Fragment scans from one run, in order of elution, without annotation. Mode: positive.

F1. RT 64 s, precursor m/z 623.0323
#peak_mz int
623.031 999
477.979 433
136.061 333
208.132 328
209.946 269
414.005 269
112.052 246
204.085 246
255.135 237
311.137 237

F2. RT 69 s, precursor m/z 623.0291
#peak_mz int
623.031 999
245.937 682
311.951 644
122.057 607
359.033 588
296.857 523
227.078 504
144.066 495
432.842 485
192.075 467

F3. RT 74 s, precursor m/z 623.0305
#peak_mz int
623.035 999
477.984 500
540.006 440
420.070 422
260.985 339
110.074 312
421.032 266
455.969 261
249.062 252
215.901 247

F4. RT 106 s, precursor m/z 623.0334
#peak_mz int
623.033 999
540.003 540
204.082 459
516.193 395
223.066 383
308.991 342
518.852 342
496.011 337
511.120 319
395.852 313

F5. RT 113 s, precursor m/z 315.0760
#peak_mz int
152.056 999
233.033 152
139.982 146
116.077 144
110.035 134
195.963 128
271.125 126
163.076 122
255.138 122
135.024 118

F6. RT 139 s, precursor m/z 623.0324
#peak_mz int
540.005 999
623.026 847
393.979 414
377.948 376
329.122 344
152.055 331
415.482 331
493.989 331
478.019 318
488.007 318

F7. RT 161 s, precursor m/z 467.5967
#peak_mz int
152.055 999
112.050 562
136.062 291
216.091 204
427.038 181
304.089 158
249.079 156
201.131 148
332.076 144
353.177 137

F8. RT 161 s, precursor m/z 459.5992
#peak_mz int
112.049 999
152.056 900
136.060 693
348.070 384
330.053 247
376.203 224
378.872 212
232.087 210
112.067 207
153.061 196

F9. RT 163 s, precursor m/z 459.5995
#peak_mz int
152.054 999
112.050 818
136.061 528
348.066 248
137.065 175
129.105 172
97.029 171
153.051 154
113.053 145
233.089 120

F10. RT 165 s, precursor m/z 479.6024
#peak_mz int
152.057 999
136.060 455
216.088 228
112.053 186
155.079 186
246.146 172
379.151 158
97.033 153
242.111 153
126.074 149

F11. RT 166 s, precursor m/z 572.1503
#peak_mz int
152.056 999
207.080 133
127.050 124
225.082 114
129.105 106
189.093 102
153.059 88
116.039 78
391.277 78
354.175 72

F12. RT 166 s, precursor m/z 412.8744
#peak_mz int
112.050 999
136.062 477
216.087 328
152.053 215
214.108 170
232.098 165
211.145 156
155.088 154
173.051 151
243.080 149

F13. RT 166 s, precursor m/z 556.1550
#peak_mz int
136.060 999
137.061 173
384.169 154
456.203 143
127.092 122
430.226 103
399.190 100
188.043 99
101.073 97
370.082 92

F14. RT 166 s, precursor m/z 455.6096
#peak_mz int
152.056 999
136.061 584
216.088 330
112.051 312
189.089 170
312.188 153
232.088 117
113.058 104
120.086 102
211.157 98

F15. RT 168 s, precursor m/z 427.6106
#peak_mz int
136.061 999
112.051 865
152.055 520
216.084 296
145.063 249
116.071 223
127.086 173
314.161 173
412.032 157
280.131 150

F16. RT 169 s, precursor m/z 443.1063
#peak_mz int
152.055 999
136.060 909
332.080 315
215.139 256
161.053 193
127.048 168
112.049 166
153.058 158
311.224 139
181.105 136

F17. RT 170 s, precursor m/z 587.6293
#peak_mz int
112.051 999
136.061 538
152.056 309
216.088 259
492.066 220
232.077 209
192.076 167
518.263 135
311.126 130
584.728 126

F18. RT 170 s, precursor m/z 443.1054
#peak_mz int
152.056 999
136.061 425
216.085 251
137.062 247
112.053 176
159.078 158
153.056 131
365.693 105
155.081 98
113.053 93

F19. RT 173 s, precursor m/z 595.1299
#peak_mz int
152.057 999
136.062 435
112.051 331
232.080 203
412.095 184
216.087 151
592.823 142
557.268 127
189.083 122
384.138 113

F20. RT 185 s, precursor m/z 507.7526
#peak_mz int
286.137 999
440.211 516
195.083 502
116.070 463
383.193 450
287.140 342
365.188 331
441.219 282
171.078 269
422.714 250

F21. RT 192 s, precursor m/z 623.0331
#peak_mz int
623.028 999
359.308 361
441.082 324
233.163 319
286.133 315
166.059 305
507.123 291
166.085 287
539.984 287
102.054 268

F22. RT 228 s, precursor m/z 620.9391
#peak_mz int
203.146 999
456.224 892
349.042 784
566.235 741
423.165 730
155.075 709
456.258 698
138.058 687
156.042 677
359.150 677

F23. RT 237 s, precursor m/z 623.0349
#peak_mz int
623.029 999
540.005 634
385.264 355
295.171 303
327.037 283
443.227 279
358.061 269
425.896 264
296.949 255
300.120 240

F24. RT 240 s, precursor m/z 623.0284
#peak_mz int
623.029 999
313.205 492
486.081 477
137.064 441
261.158 433
380.212 426
164.921 419
557.681 397
428.180 389
475.189 360

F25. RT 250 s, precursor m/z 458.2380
#peak_mz int
302.148 999
303.148 371
205.096 165
129.099 123
98.063 85
310.138 81
233.111 78
436.042 78
175.086 77
302.202 77

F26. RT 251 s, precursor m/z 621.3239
#peak_mz int
621.328 999
405.211 476
433.207 476
387.207 441
443.193 414
518.294 398
434.207 382
227.185 351
474.258 328
618.857 324

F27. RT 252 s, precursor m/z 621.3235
#peak_mz int
405.211 999
320.122 849
433.206 838
120.080 684
399.222 641
286.138 522
258.138 511
387.197 500
321.120 480
406.208 469

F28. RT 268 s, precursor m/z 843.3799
#peak_mz int
843.378 999
567.091 153
829.024 147
439.255 136
526.301 132
544.465 132
784.917 126
775.843 120
820.096 116
217.115 112

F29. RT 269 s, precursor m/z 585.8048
#peak_mz int
300.154 999
203.101 270
548.228 253
301.155 239
286.142 201
413.232 175
537.303 175
204.107 167
165.931 158
235.085 158

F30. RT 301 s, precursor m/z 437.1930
#peak_mz int
437.191 999
266.107 175
386.416 144
343.180 138
215.180 133
377.894 131
252.133 127
359.191 127
320.324 125
100.072 121

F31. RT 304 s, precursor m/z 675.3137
#peak_mz int
437.192 999
438.200 402
143.125 215
261.110 182
448.848 175
531.512 157
440.956 155
102.056 150
523.017 150
436.738 147

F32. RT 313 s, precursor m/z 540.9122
#peak_mz int
354.948 999
381.029 803
540.916 654
379.026 552
352.949 500
210.066 395
152.999 292
353.948 276
538.918 270
356.937 248

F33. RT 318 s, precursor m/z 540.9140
#peak_mz int
352.945 999
354.944 735
379.031 540
540.910 444
381.030 346
152.999 195
353.952 181
355.945 168
382.033 160
380.034 149

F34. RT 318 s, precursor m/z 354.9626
#peak_mz int
168.993 999
105.032 418
119.916 114
141.127 110
169.062 109
133.109 107
197.027 104
120.018 100
149.023 100
202.102 100

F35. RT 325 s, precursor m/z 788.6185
#peak_mz int
184.072 999
236.089 117
771.629 106
598.124 103
167.078 100
477.320 97
247.126 91
185.082 85
430.838 80
438.197 78

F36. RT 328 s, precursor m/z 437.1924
#peak_mz int
437.192 999
95.088 80
151.108 78
367.105 78
169.044 69
251.158 69
254.135 68
262.860 68
316.970 68
227.128 67

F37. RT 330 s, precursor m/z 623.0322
#peak_mz int
540.008 999
437.191 876
331.920 647
347.184 590
415.061 573
232.023 532
589.381 524
541.019 491
496.591 466
522.091 466

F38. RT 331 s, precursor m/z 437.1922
#peak_mz int
437.192 999
119.087 187
111.119 158
368.099 150
189.093 148
386.905 137
167.039 135
394.200 135
268.056 133
304.128 127

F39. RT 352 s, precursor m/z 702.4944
#peak_mz int
288.287 999
289.291 197
437.194 129
286.270 116
119.089 69
343.180 65
237.163 64
184.071 57
281.140 50
379.104 48

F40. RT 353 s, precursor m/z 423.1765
#peak_mz int
142.939 999
144.939 214
136.934 144
364.128 139
342.892 131
130.085 125
184.074 123
105.071 119
331.221 119
167.142 117

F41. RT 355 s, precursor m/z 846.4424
#peak_mz int
415.211 999
119.085 684
416.210 514
437.191 488
184.073 439
120.089 285
281.134 192
185.077 173
417.215 143
567.119 130

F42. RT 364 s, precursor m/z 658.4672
#peak_mz int
244.261 999
245.266 267
437.192 136

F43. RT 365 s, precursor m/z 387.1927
#peak_mz int
175.014 999
331.124 331
275.060 234
227.051 230
175.041 209
231.075 191
239.258 159
135.116 144
287.189 136
139.071 130

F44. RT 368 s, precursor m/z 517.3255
#peak_mz int
184.072 999
119.086 390
103.124 363
129.052 196
355.215 140
360.926 138
104.126 136
133.067 134
328.188 130
257.139 120

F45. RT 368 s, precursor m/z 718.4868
#peak_mz int
304.282 999
305.287 383
437.193 152
302.267 150
282.273 89
303.270 70
184.071 57
306.289 50
119.080 42

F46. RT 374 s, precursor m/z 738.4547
#peak_mz int
437.191 999
184.072 441
438.194 227
439.202 158
453.168 120
267.223 98
437.261 98
372.184 85
268.257 83
355.091 80

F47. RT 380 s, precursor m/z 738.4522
#peak_mz int
437.192 999
438.195 359
184.071 131
439.195 85
303.131 45
453.264 45

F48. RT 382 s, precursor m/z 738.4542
#peak_mz int
437.192 999
184.071 539
438.195 304
306.277 181
185.076 159
166.067 142
425.243 133
104.107 129
138.055 121
187.071 120

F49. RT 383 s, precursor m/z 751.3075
#peak_mz int
437.192 999
337.103 833
438.195 248
338.106 103
439.196 70
339.113 68
204.084 58
335.136 56
338.304 56
184.070 53

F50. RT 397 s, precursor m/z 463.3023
#peak_mz int
463.301 999
184.074 235
310.302 205
120.963 176
325.275 173
103.063 169
392.225 166
240.095 139
252.142 139
153.084 135

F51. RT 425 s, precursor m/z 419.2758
#peak_mz int
419.276 999
184.073 188
105.070 152
125.000 134
129.090 131
155.008 131
156.074 92
171.062 92
417.259 92
140.146 91

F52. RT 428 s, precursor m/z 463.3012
#peak_mz int
463.301 999
294.309 124
378.198 73
337.163 70
343.198 66
184.079 64
382.280 62
270.313 61
260.137 60
218.047 58

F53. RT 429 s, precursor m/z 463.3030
#peak_mz int
463.303 999
294.310 189
269.250 90
270.316 71
184.075 63
346.221 62
115.060 58
143.046 58
312.351 54
105.072 51

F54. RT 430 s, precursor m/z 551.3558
#peak_mz int
551.355 999
270.313 327
184.070 195
271.313 139
341.297 114
367.325 110
277.212 68
105.114 67
308.271 66
185.073 61

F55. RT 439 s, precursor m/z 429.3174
#peak_mz int
429.317 999
132.101 181
297.276 173
174.152 152
410.307 135
162.948 133
129.091 122
166.164 112
167.148 110
375.249 107

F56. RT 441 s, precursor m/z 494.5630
#peak_mz int
494.563 999
355.312 149
169.085 136
205.100 127
124.086 125
448.305 125
174.140 120
337.217 120
292.186 116
356.340 116

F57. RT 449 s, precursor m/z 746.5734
#peak_mz int
184.072 999
605.545 191
603.534 147
604.544 133
204.083 98
124.998 66
169.802 57
185.076 57
606.556 54
263.231 53

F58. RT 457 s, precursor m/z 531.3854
#peak_mz int
531.387 999
473.298 140
184.071 116
193.128 116
344.709 104
489.303 96
283.166 91
119.084 88
152.106 86
213.166 86

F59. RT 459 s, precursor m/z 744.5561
#peak_mz int
184.071 999
605.553 159
603.538 153
185.074 106
204.085 85
606.552 71
137.134 61
604.535 61
287.283 53
143.070 45

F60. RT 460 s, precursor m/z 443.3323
#peak_mz int
443.334 999
311.184 107
342.252 76
184.073 74
133.044 73
261.124 72
112.110 68
240.027 62
125.006 58
146.063 58

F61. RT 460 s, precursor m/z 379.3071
#peak_mz int
379.308 999
184.073 203
264.265 176
265.273 148
362.362 134
110.101 120
131.086 117
95.087 115
355.215 114
175.149 112

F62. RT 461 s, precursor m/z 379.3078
#peak_mz int
379.309 999
184.071 381
107.089 124
105.003 123
110.095 112
140.148 105
149.093 105
197.135 102
362.364 100
98.983 99

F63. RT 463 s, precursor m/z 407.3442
#peak_mz int
184.071 999
264.267 374
196.128 157
337.204 157
368.381 154
362.215 146
313.204 115
323.234 115
195.123 113
350.205 111

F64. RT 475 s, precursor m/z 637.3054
#peak_mz int
581.241 999
184.072 500
637.301 325
525.185 258
337.019 234
582.245 234
286.305 197
395.313 193
306.229 182
110.072 171

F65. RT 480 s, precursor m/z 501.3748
#peak_mz int
501.378 999
129.093 128
313.201 113
286.306 102
250.189 81
368.297 81
499.322 77
289.190 74
162.097 71
221.235 71

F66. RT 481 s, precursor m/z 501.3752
#peak_mz int
501.374 999
184.074 299
322.205 129
153.069 127
185.074 121
133.065 119
268.296 119
363.278 117
295.105 115
141.089 113

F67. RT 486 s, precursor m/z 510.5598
#peak_mz int
510.560 999
451.326 201
452.333 145
184.077 116
204.086 109
508.584 109
282.310 103
369.327 103
159.028 101
249.117 101

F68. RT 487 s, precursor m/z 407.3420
#peak_mz int
184.072 999
407.339 919
264.266 679
265.268 201
405.288 98
163.040 94
185.073 93
233.105 92
253.112 92
335.314 83

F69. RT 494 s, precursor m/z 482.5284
#peak_mz int
482.528 999
254.282 214
464.515 195
322.231 132
480.400 130
184.073 116
180.955 93
219.069 90
111.027 89
210.224 89

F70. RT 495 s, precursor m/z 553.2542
#peak_mz int
553.254 999
120.089 118
337.204 101
258.274 86
325.211 78
264.138 75
119.086 72
273.060 72
111.117 71
286.249 71

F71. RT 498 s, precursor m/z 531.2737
#peak_mz int
119.085 999
133.064 248
120.089 231
121.105 101
263.126 97
147.081 94
135.080 80
104.109 79
264.264 79
478.379 72

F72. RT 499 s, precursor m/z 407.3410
#peak_mz int
407.339 999
184.072 314
124.998 38
140.144 36
264.268 31
264.183 28
150.044 24
405.297 24
186.085 23
265.269 23

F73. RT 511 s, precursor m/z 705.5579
#peak_mz int
184.073 999
564.536 323
565.543 212
561.486 108
264.261 102
566.549 97
350.272 94
184.114 86
563.533 75
567.553 74

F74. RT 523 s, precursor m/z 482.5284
#peak_mz int
482.528 999
254.283 197
258.275 151
464.520 130
255.284 129
226.248 119
115.036 86
286.311 83
465.516 73
201.051 66

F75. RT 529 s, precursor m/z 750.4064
#peak_mz int
184.072 999
709.380 190
185.073 130
711.383 116
710.379 90
168.058 44
748.607 41

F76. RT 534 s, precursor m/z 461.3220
#peak_mz int
461.317 999
161.059 223
459.325 185
345.111 164
458.459 162
255.121 155
123.100 147
236.208 134
341.346 130
419.311 128

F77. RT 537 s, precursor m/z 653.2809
#peak_mz int
653.281 999
337.272 557
617.509 498
599.495 476
600.513 361
597.219 319
338.272 207
261.219 200
618.516 198
366.291 189

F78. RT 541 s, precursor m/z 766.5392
#peak_mz int
184.073 999
623.502 249
185.076 237
624.514 211
186.076 142
626.520 124
313.269 111
762.590 102
627.524 92
164.007 76

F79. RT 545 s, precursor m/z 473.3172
#peak_mz int
361.191 999
305.129 425
362.194 349
249.065 148
417.256 137
226.262 126
125.099 115
184.069 90
363.198 88
418.264 80

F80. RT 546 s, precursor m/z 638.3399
#peak_mz int
509.182 999
335.175 661
279.108 466
621.305 460
565.243 413
271.200 340
453.119 282
510.186 270
166.095 247
215.139 230

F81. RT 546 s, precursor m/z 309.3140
#peak_mz int
270.274 999
111.079 935
95.086 914
123.119 776
159.116 755
252.272 744
162.120 733
107.089 723
121.064 701
214.215 701

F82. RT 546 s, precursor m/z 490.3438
#peak_mz int
361.191 999
417.254 389
362.198 312
305.126 202
473.321 132
254.245 125
450.296 98
418.263 95
249.066 85
474.275 81

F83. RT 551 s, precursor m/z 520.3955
#peak_mz int
254.245 999
520.395 410
255.255 347
267.156 210
361.194 158
264.271 115
282.277 107
296.302 103
248.196 102
378.326 102

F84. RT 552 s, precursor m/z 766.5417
#peak_mz int
184.071 999
185.075 203
625.514 123
186.075 98
494.565 94
339.292 88
707.504 75
623.513 66
764.597 63
361.267 61

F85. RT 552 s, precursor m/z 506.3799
#peak_mz int
254.245 999
492.553 435
255.251 432
506.379 320
503.453 250
445.351 226
386.341 200
256.259 191
181.086 185
324.324 179

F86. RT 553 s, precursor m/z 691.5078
#peak_mz int
184.071 999
549.482 220
391.330 178
125.000 131
132.103 123
377.313 119
155.091 114
303.206 112
407.260 111
500.322 111

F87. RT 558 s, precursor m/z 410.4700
#peak_mz int
410.470 999
184.075 142
125.001 94
186.223 72
264.266 69
142.934 63
408.352 62
113.060 60
109.103 57
293.165 57

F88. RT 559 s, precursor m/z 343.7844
#peak_mz int
184.071 999
264.263 546
284.290 343
125.002 334
286.311 229
159.189 194
265.279 187
324.319 187
152.152 183
194.188 169

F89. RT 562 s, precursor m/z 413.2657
#peak_mz int
411.474 999
410.470 657
109.103 421
184.072 330
132.102 288
170.998 205
189.009 203
301.140 169
369.175 157
214.236 131

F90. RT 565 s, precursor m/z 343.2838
#peak_mz int
184.071 999
264.265 899
284.292 473
240.228 429
285.298 225
341.262 184
300.318 170
341.360 167
341.188 162
123.080 143

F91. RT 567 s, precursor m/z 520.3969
#peak_mz int
254.246 999
520.398 318
255.249 147
481.285 90
267.158 67
256.263 48
406.362 47
482.294 44
464.510 43
282.272 42

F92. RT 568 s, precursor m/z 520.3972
#peak_mz int
254.246 999
520.394 512
255.249 240
481.279 72
477.357 70
282.281 57
267.154 50
477.387 50
135.116 48
518.435 48

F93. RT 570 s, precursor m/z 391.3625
#peak_mz int
149.023 999
184.073 306
150.026 226
167.027 140
67.092 137
362.268 135
253.103 131
331.347 131
336.210 129
372.353 119

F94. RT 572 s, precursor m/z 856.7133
#peak_mz int
184.071 999
854.685 192
230.140 178
794.607 115
856.705 106
853.691 95
185.074 93
505.391 83
416.836 79
308.292 78

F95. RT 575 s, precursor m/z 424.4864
#peak_mz int
424.485 999
422.476 189
163.154 144
119.084 138
174.148 136
109.101 131
149.023 131
153.037 127
163.072 125
200.204 125

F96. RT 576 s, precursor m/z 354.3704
#peak_mz int
184.072 999
354.372 775
264.268 617
284.294 439
124.999 302
152.144 198
265.272 178
282.278 171
285.295 166
130.124 146

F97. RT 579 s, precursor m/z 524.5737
#peak_mz int
524.573 999
522.592 364
521.583 339
506.559 279
282.313 275
522.442 243
268.302 221
506.528 183
184.070 174
521.408 158

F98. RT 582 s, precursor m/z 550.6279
#peak_mz int
550.632 999
282.277 679
492.545 451
548.428 407
264.255 293
532.575 250
489.390 217
283.276 208
493.549 185
268.296 179

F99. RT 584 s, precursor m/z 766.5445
#peak_mz int
184.072 999
185.076 282
763.592 113
146.980 107
626.522 95
627.531 93
625.520 83
762.596 82
510.554 76
525.379 69

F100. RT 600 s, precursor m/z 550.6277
#peak_mz int
550.629 999
497.278 877
282.278 640
363.170 372
548.427 301
498.282 217
254.286 203
493.552 194
441.214 173
419.234 134

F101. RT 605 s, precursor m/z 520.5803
#peak_mz int
520.579 999
124.087 289
270.312 190
282.308 180
506.574 159
123.096 156
227.257 126
119.086 123
275.248 121
501.518 111

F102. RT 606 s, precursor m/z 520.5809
#peak_mz int
520.584 999
518.576 202
279.274 194
270.316 159
461.372 159
124.085 146
284.259 144
124.124 142
425.367 140
375.036 136

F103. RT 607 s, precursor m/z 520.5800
#peak_mz int
520.582 999
282.322 213
397.416 200
284.258 194
264.263 187
270.311 168
240.270 164
284.290 155
124.087 149
94.068 144

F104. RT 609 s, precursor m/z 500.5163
#peak_mz int
500.518 999
497.544 496
258.278 393
498.553 220
255.291 218
479.549 194
233.123 164
284.253 158
157.094 149
284.329 149

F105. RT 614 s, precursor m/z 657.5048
#peak_mz int
657.505 999
517.422 341
655.488 302
164.013 238
502.490 205
439.408 187
654.486 169
119.060 166
492.262 166
511.060 166

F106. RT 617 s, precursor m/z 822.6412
#peak_mz int
184.072 999
822.649 957
164.010 305
166.113 176
482.519 166
551.417 166
120.963 159
133.122 151
498.284 149
286.307 144

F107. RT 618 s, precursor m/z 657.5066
#peak_mz int
657.504 999
655.484 412
377.267 319
118.084 279
654.484 191
177.864 178
123.076 163
365.221 163
321.226 161
543.481 161

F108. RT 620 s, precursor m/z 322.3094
#peak_mz int
322.309 999
262.113 101
221.199 91
135.107 89
139.070 87
205.085 86
148.085 82
138.090 69
200.120 69
254.151 69

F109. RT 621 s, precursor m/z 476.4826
#peak_mz int
476.479 999
419.260 283
435.356 227
436.358 194
474.397 147
228.232 139
432.419 139
211.139 137
98.071 133
257.259 127

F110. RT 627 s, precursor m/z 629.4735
#peak_mz int
629.472 999
627.446 378
510.559 252
309.314 181
354.199 178
133.086 171
150.107 162
373.239 155
500.485 155
627.541 150

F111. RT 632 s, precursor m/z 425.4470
#peak_mz int
425.448 999
186.220 988
214.251 736
187.226 211
215.256 169
229.228 113
123.043 96
423.354 93
295.158 87
307.324 84

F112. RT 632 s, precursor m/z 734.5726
#peak_mz int
184.072 999
480.516 219
185.073 111
164.006 86
124.996 64
336.332 61
133.088 58
481.519 56
734.581 51
732.832 49

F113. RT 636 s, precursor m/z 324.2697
#peak_mz int
324.269 999
116.053 277
322.313 155
322.259 145
286.312 138
135.048 125
276.194 120
99.014 114
123.120 112
200.108 105

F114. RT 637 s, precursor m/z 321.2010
#peak_mz int
319.165 999
95.074 606
292.124 555
262.115 546
305.147 529
156.064 521
123.097 512
213.108 504
225.086 478
307.189 478

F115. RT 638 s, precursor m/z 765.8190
#peak_mz int
480.513 999
481.518 447
184.074 222
762.638 76
185.074 74
627.528 66
164.006 64
120.966 61
286.307 61
482.523 58

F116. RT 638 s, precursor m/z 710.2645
#peak_mz int
667.238 999
669.238 443
668.245 343
670.243 300
425.452 256
480.519 227
671.249 192
287.310 184
184.075 165
707.629 130

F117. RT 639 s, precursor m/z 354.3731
#peak_mz int
354.372 999
284.294 162
184.070 157
336.359 91
298.315 82
285.291 71
116.108 67
337.363 64
266.279 58
112.113 56

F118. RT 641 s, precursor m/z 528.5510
#peak_mz int
525.600 999
528.547 475
526.589 210
480.508 157
235.207 113
526.545 110
308.338 101
300.257 97
239.227 96
241.215 94

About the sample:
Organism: Homo sapiens
Mass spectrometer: maXis
This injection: clinical group: cystic fibrosis; material: cystic fibrosis sputum; treatment: culture in medium at set pH; dose: pH 5.5
Data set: WinCF pH Experiment Dec 2015
Keywords: Cystic Fibrosis
MassIVE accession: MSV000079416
